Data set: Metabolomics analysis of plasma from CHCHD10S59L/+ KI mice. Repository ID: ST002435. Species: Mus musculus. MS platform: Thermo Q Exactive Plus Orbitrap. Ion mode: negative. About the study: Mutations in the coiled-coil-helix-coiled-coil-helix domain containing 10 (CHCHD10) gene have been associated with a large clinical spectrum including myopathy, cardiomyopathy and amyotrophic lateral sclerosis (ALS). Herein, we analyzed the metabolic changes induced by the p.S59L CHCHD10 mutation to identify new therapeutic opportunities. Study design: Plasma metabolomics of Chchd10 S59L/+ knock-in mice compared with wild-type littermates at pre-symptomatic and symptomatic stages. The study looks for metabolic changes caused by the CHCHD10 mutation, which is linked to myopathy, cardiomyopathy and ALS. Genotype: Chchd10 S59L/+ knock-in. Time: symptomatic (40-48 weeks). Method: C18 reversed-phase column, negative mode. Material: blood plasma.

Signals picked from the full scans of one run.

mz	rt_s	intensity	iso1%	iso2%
72.016	50	7.2e5	-	-
293.012	50	5.2e5	-	-
182.056	50	3.9e5	-	-
285.082	50	3.7e5	-	-
306.898	50	3.4e5	-	-
277.973	50	3.3e5	-	-
268.104	50	3.2e5	-	-
422.060	50	2.9e5	-	-
311.954	50	2.7e5	-	-
346.988	50	2.7e5	-	-
311.927	50	2.3e5	-	-
169.985	50	2.2e5	-	-
205.052	50	2.1e5	-	-
345.009	50	2.1e5	-	-
387.115	50	2.1e5	-	-
322.064	50	1.9e5	-	-
307.064	50	1.8e5	-	-
128.034	51	1.0e6	-	-
159.077	51	6.1e5	-	-
214.048	51	5.5e5	-	-
295.953	51	5.5e5	-	-
248.919	51	4.8e5	-	-
344.984	51	4.4e5	-	-
79.956	51	4.2e5	-	-
102.055	51	3.5e5	-	-
188.020	51	2.8e5	-	-
108.011	51	2.8e5	-	-
311.110	51	2.3e5	-	-
209.066	51	2.3e5	-	-
72.008	51	2.3e5	-	-
133.013	51	2.2e5	-	-
265.995	51	1.8e5	-	-
273.971	51	1.2e6	-	-
160.061	51	1.1e6	-	-
139.984	51	1.1e6	-	-
114.933	51	1.0e6	-	-
114.030	51	1.0e6	-	-
180.930	51	8.6e5	-	-
104.953	51	7.6e5	-	-
315.094	51	6.7e5	-	-
189.087	51	6.0e5	-	-
300.890	51	6.0e5	-	-
68.994	51	5.0e5	-	-
345.021	51	4.9e5	-	-
265.021	51	4.9e5	-	-
329.945	51	4.5e5	-	-
289.946	51	4.1e5	-	-
337.101	51	3.5e5	-	-
396.955	51	3.5e5	-	-
203.020	51	3.3e5	-	-
266.906	51	3.3e5	-	-
271.068	51	2.7e5	-	-
294.048	51	2.1e5	-	-
175.024	51	2.0e5	-	-
141.018	51	1.8e5	-	-
158.033	51	1.8e5	-	-
354.073	51	1.1e6	-	-
280.104	51	8.4e5	-	-
312.094	51	8.0e5	-	-
99.924	51	6.3e5	-	-
245.043	51	6.2e5	-	-
222.915	51	4.0e5	-	-
259.052	51	3.6e5	-	-
424.032	51	3.5e5	-	-
132.922	51	2.3e5	-	-
213.968	51	2.1e5	-	-
255.014	51	1.1e6	-	-
209.030	51	9.7e5	-	-
175.047	51	9.5e5	-	-
371.948	51	9.1e5	-	-
294.070	51	6.0e5	-	-
285.096	51	5.4e5	-	-
333.060	51	5.0e5	-	-
393.930	51	4.9e5	-	-
363.926	51	4.7e5	-	-
221.984	51	4.5e5	-	-
231.027	51	4.4e5	-	-
223.046	51	4.3e5	-	-
301.925	51	4.1e5	-	-
272.066	51	4.0e5	-	-
494.803	51	3.8e5	-	-
267.945	51	3.8e5	-	-
387.922	51	3.4e5	-	-
267.964	51	3.4e5	-	-
532.925	51	3.1e5	-	-
342.875	51	3.1e5	-	-
319.055	51	2.9e5	-	-
331.930	51	2.5e5	-	-
336.142	51	2.1e5	-	-
368.059	51	2.0e5	-	-
434.865	52	1.1e6	-	-
242.080	52	1.0e6	-	-
472.821	52	1.0e6	-	-
330.880	52	9.9e5	-	-
341.895	52	9.1e5	-	-
412.967	52	8.8e5	-	-
348.820	52	7.6e5	-	-
334.992	52	7.5e5	-	-
256.877	52	7.1e5	-	-
450.839	52	5.8e5	-	-
158.925	52	5.6e5	-	-
176.056	52	5.6e5	-	-
350.817	52	5.4e5	-	-
98.973	52	4.6e5	-	-
230.007	52	4.5e5	-	-
292.859	52	4.4e5	-	-
324.094	52	4.4e5	-	-
138.914	52	4.3e5	-	-
343.892	52	3.9e5	-	-
236.866	52	3.8e5	-	-
191.985	52	3.2e5	-	-
259.940	52	3.0e5	-	-
308.099	52	2.8e5	-	-
368.835	52	2.4e5	-	-
234.901	52	2.4e5	-	-
383.101	52	1.2e6	-	-
228.861	52	1.1e6	-	-
332.846	52	1.0e6	-	-
234.869	52	9.0e5	-	-
305.919	52	9.0e5	-	-
230.858	52	8.9e5	-	-
181.965	52	7.7e5	-	-
410.820	52	7.2e5	-	-
394.846	52	6.9e5	-	-
211.970	52	5.9e5	-	-
272.843	52	5.7e5	-	-
334.843	52	5.6e5	-	-
270.846	52	5.6e5	-	-
288.817	52	5.3e5	-	-
353.090	52	5.2e5	-	-
322.083	52	5.1e5	-	-
226.816	52	5.0e5	-	-
470.925	52	4.6e5	-	-
346.776	52	4.6e5	-	-
381.085	52	4.2e5	-	-
261.806	52	4.2e5	-	-
408.924	52	4.1e5	-	-
330.802	52	4.0e5	-	-
284.775	52	3.6e5	-	-
364.794	52	3.4e5	-	-
256.895	52	3.3e5	-	-
254.989	52	3.3e5	-	-
382.104	52	3.2e5	-	-
319.812	52	2.9e5	-	-
178.857	52	2.9e5	-	-
166.832	52	2.8e5	-	-
410.922	52	2.6e5	-	-
405.092	52	2.6e5	-	-
210.842	52	2.5e5	-	-
244.835	52	2.5e5	-	-
286.773	52	2.5e5	-	-
183.006	52	2.2e5	-	-
205.963	52	2.0e5	-	-
304.791	52	2.0e5	-	-
252.840	52	1.8e5	-	-
152.883	52	1.2e6	-	-
292.073	52	1.1e6	-	-
166.860	52	7.8e5	-	-
189.988	52	7.3e5	-	-
219.866	52	5.7e5	-	-
158.846	52	5.5e5	-	-
286.820	52	5.4e5	-	-
213.017	52	5.1e5	-	-
380.006	52	4.4e5	-	-
350.966	52	3.7e5	-	-
344.779	52	3.6e5	-	-
253.010	52	2.8e5	-	-
288.966	52	2.6e5	-	-
250.994	52	2.4e5	-	-
182.834	52	2.3e5	-	-
247.041	52	2.3e5	-	-
302.794	52	2.2e5	-	-
179.019	52	1.8e5	-	-
197.022	53	1.2e6	-	-
274.105	53	8.5e5	-	-
168.857	53	8.2e5	-	-
221.863	53	6.8e5	-	-
196.072	53	6.0e5	-	-
199.019	53	4.2e5	-	-
227.944	53	3.5e5	-	-
185.022	53	3.2e5	-	-
146.866	53	2.6e5	-	-
188.104	53	2.5e5	-	-
447.063	53	2.4e5	-	-
208.845	53	2.2e5	-	-
145.097	53	1.8e5	-	-
425.081	53	7.8e5	26	-
112.895	53	6.6e5	-	-
192.988	53	3.2e5	-	-
740.414	53	2.4e5	-	-
307.916	53	1.7e5	-	-
228.965	53	2.4e5	-	-
270.799	53	2.2e5	-	-
163.839	53	3.0e5	-	-
258.892	53	2.3e5	-	-
256.060	54	9.4e5	15	39
80.915	54	9.0e5	-	-
269.055	54	1.0e6	13	42
258.982	54	7.1e5	-	-
260.980	54	6.7e5	-	-
255.060	54	4.9e5	-	-
162.977	54	3.4e5	-	-
262.987	54	2.6e5	-	-
315.003	54	2.2e5	-	-
118.898	55	2.1e5	-	-
162.835	55	2.6e5	-	-
313.005	55	2.3e5	-	-
230.072	55	2.1e5	-	-
271.034	55	2.1e5	-	-
194.095	55	1.9e5	-	-
278.055	55	4.2e5	-	-
240.099	55	1.8e5	-	-
75.007	55	9.4e5	-	-
163.846	55	9.2e5	-	-
165.843	55	2.9e5	-	-
289.070	55	2.7e5	-	-
208.072	55	2.3e5	-	-
377.086	56	1.2e6	12	27
295.008	56	9.5e5	-	-
289.000	56	3.2e5	-	-
297.005	56	3.0e5	-	-
143.082	56	2.2e5	-	-
347.075	56	2.1e5	-	-
134.046	56	1.8e5	-	-
321.966	56	9.7e5	11	31
453.125	56	8.3e5	-	-
171.077	56	7.9e5	-	-
273.026	56	7.9e5	-	-
310.982	56	7.6e5	-	-
216.064	56	5.3e5	-	-
469.098	56	4.3e5	-	-
339.932	56	4.3e5	-	-
285.990	56	4.1e5	-	-
377.906	56	3.8e5	-	-
431.142	56	3.5e5	-	-
375.909	56	3.5e5	-	-
341.929	56	2.9e5	-	-
475.106	56	2.9e5	-	-
385.137	56	2.2e5	-	-
290.998	56	2.0e5	-	-
351.001	56	1.0e6	-	-
357.009	56	8.6e5	-	-
247.094	56	6.0e5	-	-
336.888	56	5.0e5	-	-
454.986	56	3.3e5	-	-
197.056	56	2.8e5	-	-
383.967	56	2.7e5	-	-
353.037	56	2.7e5	-	-
439.087	56	2.1e5	-	-
267.073	56	2.1e5	-	-
258.085	56	2.1e5	-	-
275.024	56	1.8e5	-	-
232.902	57	9.3e5	-	-
314.906	57	9.1e5	-	-
165.040	57	8.7e5	-	-
198.917	57	8.5e5	-	-
199.969	57	8.1e5	-	-
433.003	57	7.3e5	-	-
319.812	57	6.2e5	-	-
172.899	57	5.9e5	-	-
372.983	57	5.4e5	-	-
274.888	57	4.3e5	-	-
330.880	57	4.2e5	-	-
308.099	57	4.0e5	-	-
149.008	57	3.6e5	-	-
448.978	57	3.4e5	-	-
158.925	57	3.4e5	-	-
321.809	57	3.2e5	-	-
176.056	57	3.2e5	-	-
191.019	57	3.1e5	-	-
290.862	57	2.4e5	-	-
188.866	57	2.3e5	-	-
335.982	57	2.3e5	-	-
225.828	57	2.1e5	-	-
137.035	57	1.9e5	-	-
331.055	57	1.9e5	-	-
209.066	57	1.8e5	-	-
122.975	57	8.4e5	-	-
209.030	57	7.3e5	-	-
302.993	57	6.6e5	-	-
261.805	57	4.7e5	-	-
221.030	57	2.6e5	-	-
333.060	57	2.6e5	-	-
118.997	57	2.3e5	-	-
229.012	57	9.8e5	-	-
181.842	57	4.4e5	-	-
176.836	58	8.7e5	-	-
102.018	58	4.2e5	-	-
251.787	58	2.3e5	-	-
154.868	58	5.4e5	-	-
295.736	58	5.7e5	-	-
203.844	58	3.1e5	-	-
80.973	58	3.0e5	-	-
197.881	58	2.1e5	-	-
82.971	58	1.7e5	-	-
173.842	59	3.7e5	-	-
156.865	59	2.9e5	-	-
283.055	59	2.6e5	-	-
210.808	59	2.5e5	-	-
151.873	59	2.2e5	-	-
211.805	59	9.6e5	-	-
166.835	59	4.5e5	-	-
168.831	59	2.4e5	-	-
213.802	59	2.4e5	-	-
175.839	59	3.7e5	-	-
170.847	59	1.9e5	-	-
208.811	60	2.1e5	-	-
118.898	60	2.1e5	-	-
179.841	60	6.8e5	-	-
244.756	60	1.8e5	-	-
152.871	60	3.2e5	-	-
181.838	60	2.8e5	-	-
115.002	61	8.9e5	-	-
161.849	61	8.1e5	-	-
154.868	61	5.2e5	-	-
237.765	61	4.4e5	-	-
173.056	61	3.8e5	-	-
156.895	61	2.8e5	-	-
197.735	61	1.9e5	-	-
159.844	61	1.8e5	-	-
122.893	61	1.2e6	-	-
177.844	61	7.6e5	-	-
125.872	61	5.5e5	-	-
289.703	61	3.4e5	-	-
278.911	61	2.9e5	-	-
211.830	61	2.5e5	-	-
192.969	61	2.3e5	-	-
187.873	61	2.2e5	-	-
160.837	61	1.9e5	-	-
190.972	61	4.5e5	-	-
276.914	61	2.4e5	-	-
128.034	61	2.1e5	-	-
164.839	61	1.2e6	-	-
215.868	61	1.1e6	-	-
152.995	61	8.4e5	-	-
217.865	61	8.1e5	-	-
297.734	61	7.4e5	-	-
124.890	61	4.5e5	-	-
127.869	61	4.2e5	-	-
349.961	61	2.0e5	-	-
285.708	62	9.4e5	-	-
287.706	62	6.9e5	-	-
159.859	62	6.1e5	-	-
154.898	62	4.7e5	-	-
299.731	62	3.9e5	-	-
221.902	62	3.6e5	-	-
283.710	62	3.4e5	-	-
146.081	62	3.1e5	-	-
247.750	62	2.3e5	-	-
119.034	62	9.4e5	8	-
217.083	62	4.0e5	-	-
401.954	62	8.1e5	-	-
257.879	62	8.0e5	-	-
259.876	62	4.7e5	-	-
331.948	62	2.8e5	-	-
293.856	62	2.7e5	-	-
437.931	62	1.9e5	-	-
196.842	62	1.9e5	-	-
335.048	63	4.6e5	-	-
351.022	63	3.1e5	-	-
295.853	63	2.9e5	-	-
453.923	63	1.8e5	-	-
411.043	63	4.1e5	-	-
403.951	63	2.6e5	-	-
447.088	63	2.2e5	-	-
234.081	63	7.5e5	-	-
293.872	63	2.0e5	-	-
547.151	63	5.3e5	-	-
71.012	63	2.5e5	-	-
290.872	63	2.3e5	-	-
291.217	64	7.9e5	-	-
122.975	64	5.8e5	-	-
294.869	64	3.8e5	-	-
290.947	64	3.4e5	-	-
331.037	64	2.3e5	-	-
209.030	64	1.1e6	-	-
165.040	64	1.0e6	-	-
255.060	64	5.2e5	-	-
175.072	64	5.0e5	-	-
118.997	64	4.4e5	-	-
118.898	64	3.2e5	-	-
129.018	64	3.0e5	-	-
138.895	64	2.6e5	-	-
117.018	64	2.1e5	-	-
173.008	64	1.1e6	-	-
379.972	64	9.5e5	-	-
138.889	64	9.3e5	-	-
111.008	64	6.9e5	-	-
88.038	64	4.5e5	-	-
627.139	64	4.5e5	-	-
412.991	64	3.0e5	-	-
296.871	64	2.9e5	-	-
290.691	64	2.7e5	-	-
418.964	64	2.4e5	-	-
147.029	64	2.3e5	-	-
381.969	65	4.5e5	-	-
330.043	65	4.2e5	-	-
643.113	65	3.5e5	-	-
563.125	65	2.1e5	-	-
290.952	65	9.6e5	-	-
